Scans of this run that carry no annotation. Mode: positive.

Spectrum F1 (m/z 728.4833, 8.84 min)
Vs, above 60% of base peak at m/z 728.483.
M, 5-25% at m/z 117.096 / 175.137.
W, below 5% at m/z 81.036 / 233.176 / 389.220 / 389.254 / 447.294 / 505.306 / 505.340 / 621.385 / 679.423 / 699.482 / 703.799.

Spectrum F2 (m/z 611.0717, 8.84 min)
Vs, above 60% of base peak at m/z 611.069.
M, 5-25% at m/z 117.096 / 133.091 / 175.137 / 313.201 / 331.210 / 389.253 / 393.210 / 440.272 / 447.294 / 469.287 / 505.339 / 563.375 / 567.340.

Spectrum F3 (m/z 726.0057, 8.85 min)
Vs, above 60% of base peak at m/z 117.095 / 175.137 / 722.492.
S, 25-60% at m/z 87.050 / 108.090 / 115.080 / 117.060 / 157.126 / 389.217 / 389.254 / 447.287 / 563.350 / 699.981 / 723.001.

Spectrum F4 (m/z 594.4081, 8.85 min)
Vs, above 60% of base peak at m/z 117.096 / 389.249 / 447.292.
S, 25-60% at m/z 133.091 / 142.943 / 175.137 / 331.209 / 349.187 / 407.229 / 418.256 / 505.328 / 523.304 / 563.378.
M, 5-25% at m/z 506.342.

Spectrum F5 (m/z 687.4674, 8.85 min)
Vs, above 60% of base peak at m/z 117.096 / 133.090 / 175.137.
S, 25-60% at m/z 89.064 / 99.085 / 115.080 / 144.082 / 157.127 / 177.118 / 609.384 / 623.405 / 625.377 / 684.433 / 685.214.

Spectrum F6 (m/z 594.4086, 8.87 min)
Vs, above 60% of base peak at m/z 117.095 / 389.251 / 447.292 / 505.335 / 563.376.
S, 25-60% at m/z 133.090 / 175.136 / 233.178 / 313.204 / 331.215 / 349.187 / 523.306 / 581.352 / 591.390.

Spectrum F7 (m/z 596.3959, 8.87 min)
Vs, above 60% of base peak at m/z 596.394.
M, 5-25% at m/z 117.096 / 133.091 / 175.136 / 233.178 / 331.210 / 349.189 / 371.240 / 389.250 / 447.292 / 448.295 / 476.301 / 505.334 / 563.372.

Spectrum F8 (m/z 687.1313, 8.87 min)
Vs, above 60% of base peak at m/z 117.095 / 133.090 / 175.137.
S, 25-60% at m/z 89.065 / 99.085 / 115.078 / 144.082 / 157.127 / 177.117 / 233.179 / 389.252 / 505.334 / 684.105 / 684.440.

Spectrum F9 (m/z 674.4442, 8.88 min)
Vs, above 60% of base peak at m/z 670.961 / 671.461 / 674.444.
M, 5-25% at m/z 89.065 / 99.086 / 115.080 / 133.091 / 144.083 / 175.135 / 177.116 / 477.310 / 641.434 / 670.456 / 671.963.

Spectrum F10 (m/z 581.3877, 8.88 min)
Vs, above 60% of base peak at m/z 581.383.
M, 5-25% at m/z 87.050 / 117.095 / 175.137 / 233.176 / 313.206 / 331.216 / 363.206 / 389.254 / 447.295 / 454.289 / 505.335 / 563.381 / 579.370.

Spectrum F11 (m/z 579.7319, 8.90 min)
Vs, above 60% of base peak at m/z 117.095 / 389.254 / 447.293 / 505.332.
S, 25-60% at m/z 87.049 / 133.089 / 175.136 / 233.176 / 313.202 / 331.211 / 363.204 / 503.319 / 537.323 / 563.377.

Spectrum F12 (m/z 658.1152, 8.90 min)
Vs, above 60% of base peak at m/z 117.096 / 133.090 / 175.135.
S, 25-60% at m/z 87.050 / 99.084 / 115.081 / 144.081 / 177.116 / 233.177 / 389.249 / 393.209 / 447.298 / 655.094 / 655.442.

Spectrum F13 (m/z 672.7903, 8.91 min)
Vs, above 60% of base peak at m/z 670.456 / 670.959.
M, 5-25% at m/z 117.095 / 133.090 / 175.136 / 447.292 / 669.447 / 669.948.
W, below 5% at m/z 89.065 / 99.086 / 157.127 / 177.117 / 505.338 / 669.770.

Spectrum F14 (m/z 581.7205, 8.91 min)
Vs, above 60% of base peak at m/z 581.719.
M, 5-25% at m/z 99.086 / 117.096 / 133.088 / 177.115 / 299.143 / 313.201 / 389.255 / 447.293 / 448.301 / 454.278 / 483.305 / 505.333 / 563.381.

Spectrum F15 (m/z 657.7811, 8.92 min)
Vs, above 60% of base peak at m/z 117.095 / 133.090 / 175.136.
S, 25-60% at m/z 99.086 / 115.080 / 177.115 / 233.177 / 389.251 / 447.288 / 505.339 / 563.373 / 621.419 / 654.760 / 655.430.

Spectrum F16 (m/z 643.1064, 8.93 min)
Vs, above 60% of base peak at m/z 117.095 / 133.091 / 175.137 / 640.083 / 640.414 / 640.751.
S, 25-60% at m/z 89.064 / 177.115 / 233.176 / 419.262 / 447.296 / 477.303 / 505.341 / 641.440.

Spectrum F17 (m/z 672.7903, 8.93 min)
Vs, above 60% of base peak at m/z 670.459 / 670.962.
M, 5-25% at m/z 115.081 / 117.097 / 133.090 / 175.135 / 177.117 / 389.249 / 447.294 / 505.336 / 563.380 / 621.419 / 669.450 / 669.961.

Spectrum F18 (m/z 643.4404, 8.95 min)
Vs, above 60% of base peak at m/z 115.079 / 117.095 / 133.092 / 175.136 / 389.251 / 447.291 / 640.418.
S, 25-60% at m/z 87.049 / 89.066 / 99.084 / 177.117 / 233.177 / 433.274 / 505.338.

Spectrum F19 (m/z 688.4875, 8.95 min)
Vs, above 60% of base peak at m/z 117.096 / 175.137 / 447.296 / 505.338.
S, 25-60% at m/z 87.050 / 99.086 / 157.108 / 233.179 / 313.201 / 331.213 / 389.253 / 563.377 / 621.423 / 679.462.

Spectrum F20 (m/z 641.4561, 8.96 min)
Vs, above 60% of base peak at m/z 117.095 / 447.294 / 505.336.
S, 25-60% at m/z 89.065 / 133.090 / 157.127 / 175.139 / 233.178 / 389.255 / 491.316 / 563.376 / 611.355 / 621.418 / 639.404.

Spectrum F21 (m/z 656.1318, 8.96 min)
Vs, above 60% of base peak at m/z 117.096 / 133.090 / 175.138 / 389.254 / 447.292 / 505.336 / 630.415 / 654.086 / 654.420.
S, 25-60% at m/z 87.049 / 89.064 / 597.349 / 621.421 / 630.084.

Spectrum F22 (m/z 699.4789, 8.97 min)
Vs, above 60% of base peak at m/z 699.480.
M, 5-25% at m/z 117.096 / 389.253 / 447.295 / 505.337 / 563.378.
W, below 5% at m/z 157.108 / 175.137 / 186.128 / 233.178 / 331.212 / 448.299 / 621.422 / 679.461.

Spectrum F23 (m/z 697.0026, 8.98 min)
Vs, above 60% of base peak at m/z 117.095 / 175.137 / 389.253 / 447.295 / 505.336 / 563.378.
S, 25-60% at m/z 157.109 / 157.126 / 186.127 / 233.177 / 621.419 / 679.460 / 693.458 / 694.125.

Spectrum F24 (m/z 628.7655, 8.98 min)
Vs, above 60% of base peak at m/z 117.095 / 389.253.
S, 25-60% at m/z 115.079 / 133.091 / 157.126 / 175.137 / 177.118 / 393.209 / 447.294 / 505.334 / 563.379 / 621.419 / 625.403 / 625.744.

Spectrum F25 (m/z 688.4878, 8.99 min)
Vs, above 60% of base peak at m/z 117.096 / 175.137 / 389.255.
S, 25-60% at m/z 99.086 / 157.126 / 233.178 / 313.204 / 331.210 / 447.292 / 448.300 / 505.340 / 563.380 / 621.422 / 679.459.

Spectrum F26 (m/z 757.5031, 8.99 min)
Vs, above 60% of base peak at m/z 757.505.
M, 5-25% at m/z 117.095 / 175.137 / 389.254 / 447.294 / 505.334.
W, below 5% at m/z 157.126 / 186.128 / 233.180 / 563.351 / 563.379 / 621.418 / 679.428 / 737.474.

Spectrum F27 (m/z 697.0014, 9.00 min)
Vs, above 60% of base peak at m/z 693.794 / 694.126.
S, 25-60% at m/z 117.096 / 175.137 / 389.253 / 447.294 / 505.337 / 563.376 / 621.420 / 679.464 / 693.454.
M, 5-25% at m/z 157.126 / 233.178 / 694.459.

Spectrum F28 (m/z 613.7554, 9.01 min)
Vs, above 60% of base peak at m/z 611.394 / 611.892.
S, 25-60% at m/z 89.065 / 99.086 / 117.096 / 133.091 / 175.137 / 349.185 / 389.256 / 447.291 / 505.333 / 563.376 / 611.068.
M, 5-25% at m/z 610.731.

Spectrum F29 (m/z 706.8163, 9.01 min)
Vs, above 60% of base peak at m/z 117.097 / 133.090 / 175.137 / 177.119.
S, 25-60% at m/z 87.050 / 89.065 / 115.080 / 144.082 / 157.127 / 166.096 / 233.177 / 447.292 / 670.458 / 703.465.

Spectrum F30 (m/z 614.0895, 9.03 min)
Vs, above 60% of base peak at m/z 117.095 / 389.252 / 447.291 / 505.333 / 611.389.
S, 25-60% at m/z 133.090 / 175.136 / 313.200 / 331.213 / 349.185 / 523.309 / 563.376 / 581.350 / 611.891.

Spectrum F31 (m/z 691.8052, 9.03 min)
Vs, above 60% of base peak at m/z 117.095 / 175.137 / 447.293 / 505.337 / 563.379 / 688.778.
S, 25-60% at m/z 133.090 / 177.116 / 233.177 / 389.253 / 621.418 / 688.445 / 689.118 / 689.449.

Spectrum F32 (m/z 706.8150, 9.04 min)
Vs, above 60% of base peak at m/z 117.095 / 133.090 / 144.081 / 175.136.
S, 25-60% at m/z 89.065 / 99.085 / 115.079 / 177.117 / 233.179 / 389.245 / 447.292 / 505.329 / 649.105 / 670.460.

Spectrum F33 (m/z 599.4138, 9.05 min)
Vs, above 60% of base peak at m/z 117.095 / 175.137 / 389.253 / 447.295 / 505.335.
S, 25-60% at m/z 87.050 / 89.065 / 133.089 / 305.159 / 363.201 / 537.324 / 563.373 / 595.366 / 596.395.

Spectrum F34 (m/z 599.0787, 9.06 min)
Vs, above 60% of base peak at m/z 117.095 / 389.254 / 447.295 / 505.333 / 563.373.
S, 25-60% at m/z 89.065 / 133.092 / 157.109 / 175.135 / 313.200 / 371.242 / 595.364 / 596.055 / 596.382.

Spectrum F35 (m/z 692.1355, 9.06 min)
Vs, above 60% of base peak at m/z 117.095 / 447.296.
S, 25-60% at m/z 89.066 / 99.086 / 115.080 / 133.089 / 157.127 / 175.137 / 389.249 / 505.334 / 563.377 / 688.443 / 688.782 / 689.118.

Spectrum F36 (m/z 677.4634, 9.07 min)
Vs, above 60% of base peak at m/z 117.095 / 133.089 / 175.136 / 674.441.
S, 25-60% at m/z 89.065 / 157.125 / 177.118 / 233.177 / 449.272 / 463.288 / 579.373 / 623.396 / 674.107 / 674.783.

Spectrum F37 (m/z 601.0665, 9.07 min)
Vs, above 60% of base peak at m/z 601.064.
M, 5-25% at m/z 117.095 / 133.090 / 175.137 / 313.202 / 389.251 / 447.296 / 505.334 / 563.375 / 595.367.
W, below 5% at m/z 305.160 / 331.212 / 421.242 / 479.285.

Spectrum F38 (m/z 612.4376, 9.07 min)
Vs, above 60% of base peak at m/z 447.290 / 610.061 / 610.395 / 610.732.
S, 25-60% at m/z 117.096 / 133.090 / 175.137 / 331.209 / 389.249 / 505.333 / 563.375 / 581.349.
M, 5-25% at m/z 313.202 / 349.185.

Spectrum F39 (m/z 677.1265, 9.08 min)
Vs, above 60% of base peak at m/z 117.095 / 133.091 / 175.137.
S, 25-60% at m/z 87.049 / 89.065 / 99.085 / 115.080 / 157.127 / 177.118 / 233.176 / 447.286 / 674.109 / 674.441.
M, 5-25% at m/z 391.230.

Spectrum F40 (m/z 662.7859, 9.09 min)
Vs, above 60% of base peak at m/z 117.095 / 133.090 / 659.431 / 659.769 / 660.101.
S, 25-60% at m/z 89.065 / 115.079 / 175.136 / 177.118 / 333.194 / 419.263 / 449.273 / 637.416 / 653.406.

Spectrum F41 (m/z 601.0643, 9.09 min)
Vs, above 60% of base peak at m/z 601.065.
M, 5-25% at m/z 117.095 / 133.090 / 175.137 / 313.202 / 331.209 / 363.202 / 389.253 / 396.245 / 447.295 / 483.306 / 505.335 / 563.375 / 595.366.

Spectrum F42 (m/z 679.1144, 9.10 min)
Vs, above 60% of base peak at m/z 679.114.
M, 5-25% at m/z 89.064 / 117.095 / 133.090 / 157.126 / 175.137 / 177.116 / 447.297 / 505.336 / 563.373 / 677.414.
W, below 5% at m/z 115.080 / 233.178 / 389.254.

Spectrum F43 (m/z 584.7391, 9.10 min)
Vs, above 60% of base peak at m/z 117.095 / 389.252 / 447.294.
S, 25-60% at m/z 133.089 / 175.136 / 301.157 / 331.211 / 390.257 / 432.275 / 435.255 / 505.338 / 551.344 / 563.376 / 582.373.

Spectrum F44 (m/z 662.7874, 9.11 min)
Vs, above 60% of base peak at m/z 117.096 / 133.090.
S, 25-60% at m/z 87.049 / 89.064 / 99.085 / 115.080 / 157.125 / 175.136 / 177.117 / 447.292 / 505.332 / 659.430 / 659.768 / 660.098.

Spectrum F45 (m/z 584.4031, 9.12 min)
Vs, above 60% of base peak at m/z 117.096 / 389.251 / 447.296.
S, 25-60% at m/z 133.092 / 175.138 / 331.213 / 377.218 / 403.250 / 432.271 / 461.287 / 505.339 / 551.340 / 563.377.
M, 5-25% at m/z 157.127.

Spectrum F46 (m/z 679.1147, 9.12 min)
Vs, above 60% of base peak at m/z 679.114.
M, 5-25% at m/z 117.095 / 133.089 / 175.137 / 177.115 / 389.251 / 447.294 / 505.333 / 563.374 / 621.419.
W, below 5% at m/z 99.085 / 481.265 / 622.426 / 677.405.

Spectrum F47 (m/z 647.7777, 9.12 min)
Vs, above 60% of base peak at m/z 115.080 / 117.095 / 133.089 / 175.137 / 644.753 / 645.091 / 645.429.
S, 25-60% at m/z 87.049 / 89.064 / 177.117 / 447.297 / 463.291 / 477.302 / 645.762.

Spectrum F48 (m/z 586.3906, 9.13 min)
Vs, above 60% of base peak at m/z 586.389.
M, 5-25% at m/z 117.096 / 133.089 / 175.137 / 313.200 / 319.179 / 389.254 / 403.247 / 432.275 / 447.296 / 505.335 / 551.343 / 563.380 / 584.377.

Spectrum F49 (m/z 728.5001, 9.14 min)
Vs, above 60% of base peak at m/z 728.501.
M, 5-25% at m/z 117.096 / 389.254 / 447.295 / 505.337 / 563.379 / 621.421.
W, below 5% at m/z 157.109 / 175.137 / 186.129 / 233.179 / 313.201 / 331.212 / 679.461.

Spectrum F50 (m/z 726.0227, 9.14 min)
Vs, above 60% of base peak at m/z 117.096 / 175.137 / 389.253 / 447.294 / 505.338 / 563.380.
S, 25-60% at m/z 99.086 / 115.080 / 157.109 / 157.126 / 186.128 / 233.177 / 621.422 / 679.460.

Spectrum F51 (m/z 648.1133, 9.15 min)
Vs, above 60% of base peak at m/z 117.095 / 133.089.
S, 25-60% at m/z 99.085 / 115.080 / 175.137 / 389.256 / 419.266 / 447.296 / 505.336 / 563.372 / 621.418 / 644.757 / 645.091 / 645.427.

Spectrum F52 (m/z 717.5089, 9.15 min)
Vs, above 60% of base peak at m/z 117.096 / 175.137 / 389.254 / 447.292 / 563.378.
S, 25-60% at m/z 99.086 / 115.080 / 157.126 / 233.179 / 331.212 / 505.338 / 621.422 / 679.463.
M, 5-25% at m/z 693.789.

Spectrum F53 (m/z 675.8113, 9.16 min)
Vs, above 60% of base peak at m/z 673.438 / 673.772 / 674.106.
S, 25-60% at m/z 117.094 / 389.253 / 447.294 / 505.339 / 621.419.
M, 5-25% at m/z 133.090 / 175.137 / 313.202 / 563.379 / 649.764 / 655.391.

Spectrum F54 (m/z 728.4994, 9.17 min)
Vs, above 60% of base peak at m/z 728.500.
M, 5-25% at m/z 117.096 / 175.137 / 389.253 / 447.295 / 505.336 / 563.378 / 621.420 / 679.461.
W, below 5% at m/z 157.108 / 233.178 / 313.202 / 331.211 / 506.340.

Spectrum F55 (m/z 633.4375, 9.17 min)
Vs, above 60% of base peak at m/z 117.096 / 133.090 / 175.138 / 447.298 / 630.084 / 630.416.
S, 25-60% at m/z 233.178 / 389.251 / 391.232 / 419.265 / 505.332 / 621.414 / 630.748 / 631.908.

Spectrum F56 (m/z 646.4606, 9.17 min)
Vs, above 60% of base peak at m/z 117.096 / 133.090 / 389.252 / 447.292 / 505.336 / 644.425 / 644.752.
S, 25-60% at m/z 99.086 / 175.136 / 233.178 / 563.377 / 621.417 / 625.379 / 644.088.

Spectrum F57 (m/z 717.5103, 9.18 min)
Vs, above 60% of base peak at m/z 117.096 / 175.137.
S, 25-60% at m/z 115.079 / 157.127 / 233.178 / 389.253 / 447.294 / 505.337 / 563.378 / 621.421 / 679.462 / 713.807 / 714.143 / 714.471.

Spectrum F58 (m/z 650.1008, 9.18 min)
Vs, above 60% of base peak at m/z 650.099.
M, 5-25% at m/z 117.096 / 133.091 / 175.137 / 233.178 / 313.202 / 389.254 / 393.210 / 440.270 / 447.292 / 505.338 / 563.374 / 621.419 / 648.439.

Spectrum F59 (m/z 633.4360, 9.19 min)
Vs, above 60% of base peak at m/z 117.096 / 389.250 / 447.294 / 505.336 / 563.372.
S, 25-60% at m/z 115.081 / 133.091 / 157.127 / 175.137 / 177.116 / 233.177 / 349.184 / 523.309 / 621.417.

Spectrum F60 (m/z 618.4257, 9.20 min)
Vs, above 60% of base peak at m/z 117.095 / 389.251 / 447.293 / 615.405 / 615.741.
S, 25-60% at m/z 89.067 / 133.090 / 175.136 / 233.176 / 419.258 / 505.336 / 563.373 / 616.075 / 616.409.

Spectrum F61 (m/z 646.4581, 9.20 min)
Vs, above 60% of base peak at m/z 644.087 / 644.420 / 644.756.
S, 25-60% at m/z 117.096 / 133.091 / 175.137 / 389.253 / 393.214 / 447.293 / 505.337 / 563.378 / 621.420.
M, 5-25% at m/z 440.270 / 625.383.

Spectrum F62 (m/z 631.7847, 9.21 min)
Vs, above 60% of base peak at m/z 117.095 / 133.091 / 175.136 / 389.248 / 447.293 / 505.335 / 563.372 / 629.410 / 629.743.
S, 25-60% at m/z 157.125 / 331.210 / 349.186 / 621.418 / 630.084.

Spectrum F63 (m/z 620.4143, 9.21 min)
Vs, above 60% of base peak at m/z 620.413.
M, 5-25% at m/z 117.095 / 133.090 / 175.135 / 389.254 / 433.280 / 447.298 / 505.338.
W, below 5% at m/z 87.050 / 157.125 / 233.179 / 371.243 / 563.380 / 595.370.

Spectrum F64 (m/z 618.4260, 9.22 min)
Vs, above 60% of base peak at m/z 117.095 / 133.091 / 175.137 / 389.251 / 447.293 / 505.334 / 563.379 / 615.408.
S, 25-60% at m/z 87.049 / 89.065 / 99.085 / 331.210 / 537.323 / 615.739.

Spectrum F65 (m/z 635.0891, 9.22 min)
Vs, above 60% of base peak at m/z 635.088.
M, 5-25% at m/z 117.095 / 175.136 / 331.210 / 349.188 / 389.251 / 447.290 / 505.331 / 563.376 / 621.418.
W, below 5% at m/z 99.085 / 133.089 / 313.200 / 581.350.

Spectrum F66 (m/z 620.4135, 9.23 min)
Vs, above 60% of base peak at m/z 620.412.
M, 5-25% at m/z 117.095 / 175.137 / 313.202 / 389.250 / 447.293 / 505.336 / 563.378 / 595.368.
W, below 5% at m/z 133.091 / 331.212 / 425.263 / 454.284 / 537.325.

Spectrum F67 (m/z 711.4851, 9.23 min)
Vs, above 60% of base peak at m/z 117.095 / 133.090 / 175.136 / 708.131 / 708.464.
S, 25-60% at m/z 87.049 / 89.065 / 99.085 / 115.080 / 157.127 / 177.117 / 233.175 / 707.796 / 708.793.

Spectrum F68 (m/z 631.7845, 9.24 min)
Vs, above 60% of base peak at m/z 629.406 / 629.742 / 630.080.
S, 25-60% at m/z 117.095 / 175.137 / 389.250 / 447.291 / 505.330 / 563.375.
M, 5-25% at m/z 313.200 / 331.209 / 349.186 / 581.350 / 621.416.

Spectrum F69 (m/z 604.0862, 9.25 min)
Vs, above 60% of base peak at m/z 99.086 / 117.095 / 175.135 / 389.254 / 447.294 / 505.333 / 563.379.
S, 25-60% at m/z 87.050 / 133.090 / 313.200 / 461.290 / 600.728 / 601.062 / 601.400.

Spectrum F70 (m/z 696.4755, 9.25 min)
Vs, above 60% of base peak at m/z 117.096 / 133.090 / 175.138 / 693.455.
S, 25-60% at m/z 99.086 / 115.080 / 157.126 / 177.116 / 233.177 / 447.289 / 693.790 / 694.125 / 694.456 / 696.470.

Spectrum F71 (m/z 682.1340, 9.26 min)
Vs, above 60% of base peak at m/z 117.096 / 679.115.
S, 25-60% at m/z 87.049 / 89.064 / 99.085 / 115.081 / 133.091 / 175.137 / 233.178 / 505.333 / 678.779 / 679.446 / 679.782.
M, 5-25% at m/z 447.291.

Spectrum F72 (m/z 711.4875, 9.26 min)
Vs, above 60% of base peak at m/z 117.095 / 175.136 / 708.130 / 708.465.
S, 25-60% at m/z 99.086 / 115.079 / 133.090 / 157.126 / 177.115 / 389.251 / 447.296 / 505.337 / 621.425 / 707.791.

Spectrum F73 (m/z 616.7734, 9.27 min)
Vs, above 60% of base peak at m/z 117.096 / 175.137 / 389.253 / 447.293 / 505.336 / 614.735 / 615.070.
S, 25-60% at m/z 133.090 / 233.180 / 331.210 / 363.200 / 483.306 / 563.374 / 595.371.

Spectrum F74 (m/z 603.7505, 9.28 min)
Vs, above 60% of base peak at m/z 117.096 / 389.253 / 447.294 / 505.337 / 563.378.
S, 25-60% at m/z 133.089 / 175.136 / 313.202 / 319.178 / 331.210 / 432.271 / 435.261 / 461.292 / 551.341.

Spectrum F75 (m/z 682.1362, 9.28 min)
Vs, above 60% of base peak at m/z 117.096 / 133.090 / 175.136 / 177.117 / 679.449.
S, 25-60% at m/z 89.064 / 99.085 / 115.080 / 157.126 / 233.176 / 389.249 / 447.295 / 678.777 / 679.114.

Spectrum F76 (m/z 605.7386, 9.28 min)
Vs, above 60% of base peak at m/z 605.738.
M, 5-25% at m/z 117.095 / 389.252 / 447.297 / 505.336 / 563.381.
W, below 5% at m/z 175.137 / 313.201 / 331.210 / 371.244 / 377.216 / 432.270 / 493.301 / 603.411.

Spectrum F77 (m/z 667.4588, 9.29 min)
Vs, above 60% of base peak at m/z 664.440.
S, 25-60% at m/z 87.049 / 89.065 / 99.085 / 117.095 / 133.090 / 157.125 / 175.136 / 177.116 / 664.103 / 664.772.
M, 5-25% at m/z 115.080 / 521.330 / 665.106.

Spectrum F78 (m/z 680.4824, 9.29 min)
Vs, above 60% of base peak at m/z 117.096 / 133.090 / 175.136 / 678.782.
S, 25-60% at m/z 87.050 / 89.065 / 157.125 / 177.118 / 233.177 / 389.247 / 447.292 / 505.334 / 677.417 / 678.444.

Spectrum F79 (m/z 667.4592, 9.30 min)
Vs, above 60% of base peak at m/z 117.095 / 133.090 / 175.137 / 664.107 / 664.436.
S, 25-60% at m/z 87.049 / 89.066 / 157.127 / 177.117 / 233.178 / 419.265 / 447.291 / 505.338 / 664.778.

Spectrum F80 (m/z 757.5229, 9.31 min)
Vs, above 60% of base peak at m/z 757.521.
M, 5-25% at m/z 117.096 / 175.137 / 233.178 / 389.254 / 447.294 / 505.335 / 563.378 / 621.418 / 679.461 / 737.502.
W, below 5% at m/z 157.109 / 157.125 / 186.128.

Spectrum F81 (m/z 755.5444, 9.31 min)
Vs, above 60% of base peak at m/z 117.096 / 175.137 / 389.253 / 447.294 / 505.336 / 563.378.
S, 25-60% at m/z 157.108 / 157.126 / 186.128 / 233.178 / 313.201 / 621.420 / 679.460 / 737.505.

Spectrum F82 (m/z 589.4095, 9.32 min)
Vs, above 60% of base peak at m/z 117.096 / 389.255 / 447.295 / 505.336 / 563.380.
S, 25-60% at m/z 87.049 / 175.136 / 331.212 / 333.192 / 371.241 / 391.234 / 439.280 / 449.273 / 565.357.

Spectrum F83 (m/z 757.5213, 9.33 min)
Vs, above 60% of base peak at m/z 757.522.
M, 5-25% at m/z 117.096 / 175.137 / 389.253 / 447.294 / 505.336 / 563.378 / 621.420 / 679.460.
W, below 5% at m/z 99.085 / 157.127 / 186.128 / 233.178 / 737.503.

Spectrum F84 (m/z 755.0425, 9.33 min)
Vs, above 60% of base peak at m/z 117.095 / 175.137 / 389.252 / 447.294 / 505.337 / 563.378 / 621.418.
S, 25-60% at m/z 157.108 / 157.126 / 186.128 / 233.178 / 313.202 / 679.462 / 737.503.

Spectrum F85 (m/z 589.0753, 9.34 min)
Vs, above 60% of base peak at m/z 117.095 / 175.138 / 389.255 / 447.295 / 505.336 / 563.381.
S, 25-60% at m/z 157.125 / 313.203 / 391.232 / 449.274 / 507.322 / 565.365 / 585.715 / 586.057.

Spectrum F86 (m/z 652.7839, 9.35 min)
Vs, above 60% of base peak at m/z 117.096 / 175.137.
S, 25-60% at m/z 87.049 / 99.085 / 133.090 / 157.125 / 177.118 / 389.252 / 447.292 / 505.332 / 563.375 / 649.428 / 649.763 / 650.096.

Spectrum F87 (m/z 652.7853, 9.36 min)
Vs, above 60% of base peak at m/z 117.096 / 133.090 / 175.136 / 389.251 / 447.295 / 649.764.
S, 25-60% at m/z 89.065 / 157.125 / 233.180 / 505.336 / 563.377 / 621.420 / 639.389 / 649.432.

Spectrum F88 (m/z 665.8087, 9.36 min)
Vs, above 60% of base peak at m/z 663.437 / 663.767.
S, 25-60% at m/z 117.096 / 133.090 / 175.137 / 389.251 / 393.209 / 447.294 / 505.334 / 563.379 / 621.422 / 664.106.
M, 5-25% at m/z 99.085 / 331.209.

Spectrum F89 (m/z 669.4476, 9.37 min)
Vs, above 60% of base peak at m/z 669.445.
M, 5-25% at m/z 117.096 / 157.127 / 175.138 / 382.228 / 389.254 / 411.251 / 440.270 / 447.294 / 469.294 / 505.336 / 563.379 / 564.383 / 621.419.

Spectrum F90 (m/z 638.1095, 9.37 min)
Vs, above 60% of base peak at m/z 117.096 / 133.091 / 175.137 / 634.752 / 635.090 / 635.417.
S, 25-60% at m/z 115.079 / 157.126 / 389.252 / 447.293 / 505.337 / 563.378 / 635.668 / 635.913.

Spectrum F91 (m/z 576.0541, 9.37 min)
Vs, above 60% of base peak at m/z 576.054.
M, 5-25% at m/z 117.096 / 389.253 / 447.295 / 505.335 / 563.379.
W, below 5% at m/z 175.138 / 255.160 / 331.213 / 347.210 / 371.241 / 417.269 / 446.286 / 448.297.

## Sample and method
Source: Mus musculus
Acquired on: impact
Study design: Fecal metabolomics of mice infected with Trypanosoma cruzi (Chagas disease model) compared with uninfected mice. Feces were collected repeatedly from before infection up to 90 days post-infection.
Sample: latitude and longitude as deposited: 32.84 N, 117.26 W; material: feces; health: Chagas disease (infected); time: day 64 post-infection; method: LC-MS C18 positive ESI, maXis Impact; infection phase: post; extract: 50% methanol; treatment: Trypanosoma cruzi infection (CL+Luc)
Keywords: Chagas, fecal, Trypanosoma cruzi
MassIVE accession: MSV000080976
